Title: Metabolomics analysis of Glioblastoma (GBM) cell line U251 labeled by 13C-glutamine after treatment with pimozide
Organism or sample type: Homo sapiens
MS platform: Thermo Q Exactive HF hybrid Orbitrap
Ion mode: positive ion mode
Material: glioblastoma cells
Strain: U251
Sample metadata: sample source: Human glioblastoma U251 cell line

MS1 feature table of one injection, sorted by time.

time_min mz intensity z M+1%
4.58 812.611 4.1e5 1 49
4.58 806.565 3.9e5 - -
4.58 484.274 2.6e5 - -
4.58 814.626 2.0e5 1 45
4.58 408.222 2.0e5 - -
4.58 247.166 1.6e5 - -
4.58 717.558 1.3e5 - -
4.59 746.598 4.0e5 - -
4.59 211.132 1.5e5 - -
4.59 780.548 4.9e5 1 56
4.59 716.557 3.6e5 - -
4.59 745.589 1.3e5 - -
4.59 785.584 9.6e5 - -
4.59 718.574 6.1e5 1 44
4.59 772.577 5.9e5 - -
4.59 774.594 2.5e5 1 43
4.59 132.065 1.3e5 - -
4.60 324.201 3.2e5 - -
4.60 244.997 1.5e5 - -
4.60 415.236 1.4e5 - -
4.60 396.222 2.3e5 - -
4.60 720.587 1.7e5 - -
4.60 341.197 1.5e5 - -
4.60 352.195 6.3e5 - -
4.60 410.238 3.5e5 - -
4.60 472.274 3.1e5 1 39
4.60 773.581 2.9e5 - -
4.60 546.312 2.4e5 - -
4.60 502.285 2.4e5 - -
4.60 558.311 2.1e5 - -
4.61 746.568 5.8e5 1 39
4.61 728.519 5.0e5 - -
4.61 354.211 2.9e5 - -
4.61 744.551 2.5e5 - -
4.61 366.211 2.5e5 - -
4.61 340.195 5.4e5 - -
4.61 260.149 1.7e5 - -
4.61 422.238 1.3e5 - -
4.61 745.545 1.3e5 - -
4.61 482.259 1.5e5 - -
